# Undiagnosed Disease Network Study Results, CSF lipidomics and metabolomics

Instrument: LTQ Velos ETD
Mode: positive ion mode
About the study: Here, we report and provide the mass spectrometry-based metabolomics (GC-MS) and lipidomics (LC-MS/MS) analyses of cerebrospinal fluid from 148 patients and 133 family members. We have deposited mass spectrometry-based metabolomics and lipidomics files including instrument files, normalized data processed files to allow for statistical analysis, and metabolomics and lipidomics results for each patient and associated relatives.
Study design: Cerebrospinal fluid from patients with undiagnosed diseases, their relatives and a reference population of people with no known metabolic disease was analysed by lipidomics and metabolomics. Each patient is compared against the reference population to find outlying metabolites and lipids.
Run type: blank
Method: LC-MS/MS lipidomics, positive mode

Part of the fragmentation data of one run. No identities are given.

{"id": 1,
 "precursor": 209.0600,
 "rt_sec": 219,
 "peaks": [[109.1411, 4], [113.1336, 8], [121.1635, 6], [125.0154, 4], [135.1246, 3], [139.1727, 9], [149.0708, 18], [153.1976, 8], [163.1612, 14], [167.2132, 38], [173.1095, 4], [181.1254, 11], [191.0946, 100], [192.1574, 5]]}

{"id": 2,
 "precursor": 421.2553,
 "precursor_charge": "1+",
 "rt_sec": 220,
 "peaks": [[179.0905, 4], [223.0831, 4], [251.2444, 5], [263.1652, 4], [265.1029, 6], [281.1633, 4], [289.2880, 4], [301.0675, 6], [317.1912, 5], [321.2395, 8], [333.2192, 16], [336.8079, 10], [339.1459, 4], [347.2537, 5], [348.6533, 5], [359.1927, 13], [361.1503, 30], [363.1112, 14], [364.0724, 4], [375.2243, 10], [377.1979, 13], [379.6578, 4], [380.4003, 4], [385.1997, 9], [386.2377, 4], [389.3963, 4], [393.2445, 5], [403.2411, 100], [404.2751, 20]]}

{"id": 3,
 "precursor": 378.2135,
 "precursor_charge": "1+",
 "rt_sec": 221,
 "peaks": [[92.9727, 42], [97.0647, 100], [99.0438, 68], [113.0597, 68], [123.0817, 70], [141.0909, 56], [142.0988, 58], [146.8548, 40], [171.0449, 44], [211.9896, 41], [263.1617, 40], [286.7281, 39], [314.9320, 51], [339.3671, 45], [342.1891, 43], [355.0262, 39], [360.1084, 89], [360.2231, 51]]}

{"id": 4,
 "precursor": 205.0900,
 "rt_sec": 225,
 "peaks": [[99.0960, 5], [119.1624, 5], [120.0616, 7], [121.0611, 15], [123.0733, 8], [145.1036, 27], [148.9828, 100], [159.1942, 16], [161.0316, 24], [163.1281, 52], [164.1541, 10], [169.0778, 3], [175.1457, 7], [177.1922, 82], [187.1899, 87]]}

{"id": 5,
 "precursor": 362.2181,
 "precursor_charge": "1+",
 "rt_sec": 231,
 "peaks": [[97.0653, 9], [98.9532, 14], [101.1346, 7], [111.0921, 4], [113.1489, 10], [123.1030, 4], [131.1477, 4], [141.1687, 3], [157.0488, 13], [181.1374, 5], [215.2448, 5], [232.1520, 5], [285.2315, 4], [299.3438, 5], [302.3146, 7], [303.2136, 4], [318.2154, 4], [319.0444, 4], [326.3006, 4], [327.1546, 14], [344.1686, 17], [345.1531, 100]]}

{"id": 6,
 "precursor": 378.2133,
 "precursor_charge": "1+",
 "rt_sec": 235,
 "peaks": [[97.0848, 22], [99.0890, 33], [101.0917, 21], [109.1464, 7], [111.1168, 20], [113.0406, 14], [115.0561, 32], [123.1437, 14], [127.1307, 6], [131.0640, 6], [137.0998, 8], [139.0404, 9], [141.0949, 17], [142.0760, 11], [156.9960, 25], [231.0607, 7], [243.1180, 10], [248.1942, 14], [279.9725, 6], [292.9131, 12], [297.1836, 7], [315.1110, 10], [316.0449, 6], [318.1658, 13], [320.1711, 13], [332.3853, 11], [333.2383, 7], [334.2347, 13], [335.2143, 6], [337.0339, 10], [342.1301, 17], [343.0794, 27], [355.2325, 8], [359.4009, 7], [360.1983, 89], [361.0495, 100]]}

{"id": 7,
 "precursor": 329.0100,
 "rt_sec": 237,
 "peaks": [[98.9842, 100], [123.0420, 6], [136.0715, 3], [137.0578, 14], [140.9861, 3], [174.9928, 23], [176.9896, 10], [181.0847, 14], [183.0632, 16], [185.0816, 4], [187.0753, 5], [197.0789, 15], [226.8848, 4], [239.0898, 4], [255.1213, 23], [264.7313, 4], [268.2627, 6]]}

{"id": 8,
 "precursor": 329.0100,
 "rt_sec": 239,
 "peaks": [[113.1001, 7], [137.0775, 17], [139.1356, 5], [169.1618, 7], [171.0296, 6], [175.0220, 18], [176.8760, 12], [179.2283, 5], [181.0592, 10], [183.0429, 22], [185.0714, 13], [187.0884, 5], [197.0837, 21], [213.1640, 5], [225.1722, 5], [227.1283, 8], [237.1182, 10], [239.1848, 6], [251.0712, 58], [252.2718, 9], [252.9893, 100], [255.1244, 45], [265.3058, 10], [268.2727, 25], [269.1635, 46], [270.1513, 5], [271.1537, 19], [273.1779, 8], [282.1395, 11], [283.2628, 23], [285.1185, 11], [287.1665, 8], [293.0557, 9], [310.1393, 11], [311.1056, 91], [312.1446, 15]]}

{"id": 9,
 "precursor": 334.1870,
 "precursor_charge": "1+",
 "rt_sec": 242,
 "peaks": [[97.0919, 37], [99.1059, 23], [101.1364, 35], [109.0624, 23], [111.1271, 15], [113.0604, 24], [115.1166, 24], [123.1324, 18], [125.0780, 5], [127.1446, 6], [131.0972, 12], [139.1697, 10], [141.1453, 9], [149.1033, 27], [153.1325, 5], [155.1198, 11], [157.0975, 16], [165.1083, 7], [167.1485, 20], [169.0427, 29], [171.1528, 35], [183.1533, 5], [187.0423, 7], [199.2045, 5], [204.2486, 8], [227.2548, 5], [229.1956, 4], [257.1675, 9], [267.2176, 7], [271.1633, 6], [274.1614, 12], [276.2009, 6], [289.1182, 8], [299.1226, 27], [316.2003, 45], [317.1260, 100]]}

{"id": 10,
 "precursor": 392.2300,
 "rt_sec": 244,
 "peaks": [[97.1118, 6], [101.1355, 6], [113.0554, 10], [115.1141, 12], [123.0930, 6], [149.0169, 34], [150.0642, 27], [157.1744, 14], [167.0863, 9], [169.1830, 9], [171.0570, 7], [227.2863, 7], [257.1571, 9], [260.1927, 5], [278.1701, 6], [279.1919, 12], [280.1761, 20], [305.1984, 6], [306.9330, 10], [310.9615, 5], [329.3233, 20], [330.2644, 6], [331.2726, 9], [332.1774, 23], [333.0650, 10], [334.2083, 17], [341.1570, 6], [348.0922, 7], [349.1625, 13], [350.3792, 8], [351.0914, 30], [356.2309, 16], [357.3250, 35], [369.1920, 14], [374.1075, 90], [375.2464, 100]]}

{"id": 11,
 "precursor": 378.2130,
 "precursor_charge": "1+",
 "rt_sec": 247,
 "peaks": [[95.0740, 8], [98.1098, 11], [99.0494, 26], [101.1349, 14], [109.0733, 7], [111.0768, 15], [113.0490, 20], [123.0510, 38], [139.0538, 8], [141.1139, 16], [155.0758, 8], [157.1894, 9], [171.0819, 7], [179.1151, 10], [181.1470, 11], [248.1476, 18], [249.1834, 12], [275.1165, 8], [301.0582, 8], [304.1940, 7], [315.0904, 8], [316.2281, 17], [318.1106, 31], [319.0986, 13], [320.2212, 12], [321.2360, 10], [332.1800, 21], [333.1036, 7], [334.1418, 10], [337.2095, 28], [341.9294, 15], [343.2013, 41], [345.9797, 10], [355.0514, 8], [360.1646, 100], [361.1432, 80]]}

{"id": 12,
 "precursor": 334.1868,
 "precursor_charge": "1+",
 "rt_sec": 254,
 "peaks": [[95.0965, 13], [97.1213, 32], [99.0577, 26], [101.1039, 41], [109.1184, 24], [111.1135, 17], [113.0315, 30], [115.0844, 35], [123.0985, 22], [125.1117, 11], [127.1204, 7], [131.0732, 9], [139.0600, 9], [141.1435, 10], [143.1128, 5], [149.1150, 26], [153.1703, 5], [155.1806, 9], [157.0120, 20], [165.1775, 5], [167.0455, 24], [169.0641, 28], [171.0625, 44], [187.0941, 11], [204.2147, 13], [229.1155, 6], [257.1829, 9], [267.2428, 10], [274.2524, 7], [275.0186, 8], [277.2531, 6], [298.2891, 5], [299.1934, 20], [306.2476, 5], [316.2433, 36], [317.1420, 100]]}
